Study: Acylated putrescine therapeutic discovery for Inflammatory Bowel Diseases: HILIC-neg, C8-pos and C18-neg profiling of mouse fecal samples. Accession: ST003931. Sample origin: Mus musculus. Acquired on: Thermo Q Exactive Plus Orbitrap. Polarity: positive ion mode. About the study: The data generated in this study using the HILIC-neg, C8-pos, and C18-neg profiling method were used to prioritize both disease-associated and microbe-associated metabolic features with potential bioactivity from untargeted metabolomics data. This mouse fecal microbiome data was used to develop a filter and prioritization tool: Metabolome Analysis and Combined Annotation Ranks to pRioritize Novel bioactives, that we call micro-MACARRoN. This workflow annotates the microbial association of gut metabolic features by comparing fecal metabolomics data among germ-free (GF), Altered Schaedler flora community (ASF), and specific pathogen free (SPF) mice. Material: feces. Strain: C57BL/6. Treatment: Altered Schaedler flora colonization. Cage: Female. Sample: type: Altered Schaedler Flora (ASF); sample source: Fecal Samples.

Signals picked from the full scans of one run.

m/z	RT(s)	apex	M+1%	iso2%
518.324	266	5.9e5	25	-
263.237	266	1.2e6	18	-
453.297	266	7.5e5	27	-
346.331	266	5.3e5	23	-
631.920	266	4.2e5	31	-
357.300	266	3.7e5	23	-
308.294	266	2.6e5	22	-
245.226	266	2.6e5	-	-
343.226	266	2.3e5	-	-
328.284	266	2.3e5	-	-
428.384	267	2.2e5	-	-
261.242	267	3.4e5	18	-
632.422	267	3.0e5	44	-
579.408	268	9.9e5	60	-
601.421	268	7.6e5	60	-
623.433	268	4.1e5	71	-
448.342	268	3.9e5	31	-
448.363	268	2.2e5	30	-
513.370	268	1.0e6	51	-
402.357	268	9.5e5	28	-
469.342	268	8.1e5	19	-
583.255	268	2.5e5	33	-
529.457	268	3.7e5	42	-
404.337	268	2.5e5	31	-
299.258	269	1.3e6	21	-
557.395	269	1.1e6	60	-
535.382	269	1.0e6	64	-
344.352	269	9.2e5	25	-
272.258	269	7.6e5	18	-
316.284	269	6.2e5	-	-
294.240	269	3.6e5	18	-
252.045	269	2.3e5	-	-
349.180	269	5.7e5	-	-
491.355	269	5.4e5	43	-
469.844	269	4.1e5	38	-
766.531	269	2.4e5	-	-
371.162	269	4.2e5	-	-
536.385	269	2.3e5	36	-
434.362	270	2.6e5	28	-
679.481	270	3.4e5	31	-
410.324	270	5.4e5	-	-
653.933	270	3.9e5	72	-
429.297	270	2.2e5	30	-
306.276	271	6.3e5	17	-
250.177	271	2.5e5	-	-
340.284	271	2.3e5	25	-
678.478	271	7.4e5	-	-
441.321	271	6.2e5	33	-
635.456	271	5.9e5	-	-
494.324	271	5.4e5	-	-
348.287	271	4.2e5	-	-
238.067	271	4.2e5	-	-
331.224	271	7.1e5	24	-
419.276	271	3.8e5	26	-
428.337	271	2.2e5	33	-
227.127	271	4.6e5	14	-
431.312	272	4.0e5	29	-
409.271	272	2.2e5	39	-
463.303	272	2.2e5	-	-
571.392	272	3.0e5	55	-
358.331	272	2.4e5	22	-
237.164	273	4.5e5	21	-
549.380	273	3.4e5	66	-
350.305	273	2.8e5	25	-
638.928	273	2.3e5	70	-
527.367	273	3.2e5	71	-
326.305	274	3.4e5	-	-
360.362	274	3.9e5	26	-
722.504	274	4.1e5	-	-
336.287	275	1.4e6	18	-
314.305	275	9.0e5	21	-
366.298	275	3.6e5	27	-
482.324	276	7.1e5	-	-
449.154	276	5.6e5	-	-
660.942	276	4.4e5	36	-
309.240	276	3.0e5	22	-
497.360	276	6.3e5	-	-
498.363	276	5.3e5	-	-
652.956	277	3.3e5	-	-
661.443	277	2.9e5	26	-
251.047	277	1.3e6	11	-
608.429	277	8.5e5	31	-
630.442	277	7.2e5	61	-
422.324	277	2.7e5	-	-
439.365	277	2.3e5	26	-
652.454	278	4.0e5	-	-
564.403	278	1.0e6	63	-
586.416	278	1.0e6	55	-
608.931	278	5.7e5	46	-
542.390	278	7.5e5	66	-
346.331	279	7.2e5	25	-
555.293	279	5.0e5	27	-
682.954	279	5.2e5	72	-
573.303	279	3.8e5	31	-
498.865	279	3.2e5	-	-
409.342	279	2.4e5	32	-
379.284	279	2.3e5	24	-
269.247	279	4.9e5	-	-
443.316	279	2.3e5	-	-
295.227	279	2.3e5	-	-
401.247	280	2.2e5	35	-
685.481	280	4.8e5	51	-
462.357	280	4.4e5	33	-
396.291	280	3.6e5	-	-
635.466	280	1.3e6	37	8
384.310	280	9.2e5	-	-
335.258	280	8.9e5	23	-
630.511	280	8.1e5	41	-
427.320	280	7.5e5	32	-
391.224	280	4.5e5	34	104
653.477	280	4.3e5	44	-
644.526	280	3.2e5	24	-
705.468	280	3.2e5	-	-
329.249	280	3.0e5	-	-
365.246	280	3.0e5	-	-
680.526	280	2.7e5	36	-
657.447	280	2.2e5	50	-
314.269	280	2.2e5	-	-
261.221	281	1.0e6	-	-
351.231	281	7.6e5	23	-
452.284	281	4.1e5	19	-
457.239	281	2.4e5	28	-
422.311	281	2.4e5	-	-
343.264	281	2.3e5	-	-
350.234	281	2.2e5	-	-
360.291	281	1.3e6	26	-
229.216	281	9.6e5	15	-
671.537	281	4.8e5	40	-
345.279	281	4.2e5	-	-
384.259	281	4.0e5	22	-
359.295	281	3.7e5	-	-
455.193	281	3.5e5	28	-
401.220	281	3.1e5	-	-
634.472	281	2.7e5	-	-
243.232	281	2.6e5	-	-
263.237	281	2.2e5	-	-
387.205	281	5.6e5	27	-
543.324	282	3.8e5	-	-
427.266	282	4.0e5	28	-
578.399	282	3.5e5	69	-
704.967	282	2.8e5	-	-
271.205	282	2.6e5	31	-
469.392	282	7.2e5	20	-
328.320	282	3.5e5	-	-
332.315	282	2.8e5	-	-
323.255	282	1.2e6	20	-
478.293	282	6.0e5	-	-
600.412	282	3.3e5	-	-
247.242	282	3.0e5	-	-
644.437	282	2.4e5	60	-
265.252	283	1.3e6	21	-
275.258	283	8.7e5	22	-
379.237	283	3.8e5	29	-
622.424	283	2.7e5	-	-
318.300	283	7.2e5	-	-
381.340	283	4.7e5	-	-
407.336	283	2.9e5	-	-
434.293	283	2.2e5	-	-
556.386	283	3.8e5	76	-
600.914	283	2.4e5	-	-
569.339	284	1.3e6	-	-
584.394	284	9.4e5	-	-
510.289	284	4.4e5	-	-
568.341	284	4.3e5	-	-
319.190	285	8.8e5	-	-
335.185	285	2.5e5	-	-
530.346	285	1.1e6	37	-
541.332	285	7.6e5	-	-
468.282	285	7.2e5	30	-
993.556	285	6.7e5	-	-
557.444	285	6.5e5	-	-
574.374	285	6.2e5	38	-
989.607	285	5.4e5	-	-
644.493	285	4.9e5	-	-
456.332	285	4.0e5	-	-
570.341	285	4.0e5	-	-
1008.530	285	3.8e5	-	-
551.278	285	3.3e5	-	-
532.271	285	3.1e5	-	-
600.388	285	2.5e5	-	-
999.541	285	2.4e5	-	-
623.452	285	2.3e5	-	-
502.017	285	2.2e5	-	-
1012.595	285	4.4e5	-	-
690.463	285	6.2e5	-	-
436.363	285	2.5e5	-	-
336.310	286	1.0e6	-	-
533.267	286	9.8e5	39	-
994.585	286	9.4e5	55	26
600.467	286	8.0e5	35	-
319.284	286	8.0e5	23	-
559.382	286	7.0e5	22	-
525.245	286	5.8e5	-	-
1007.526	286	5.3e5	-	-
688.519	286	3.1e5	-	-
330.271	286	3.1e5	-	-
428.337	286	8.5e5	-	-
363.310	286	7.8e5	20	-
472.363	286	6.3e5	30	-
546.324	286	6.1e5	34	-
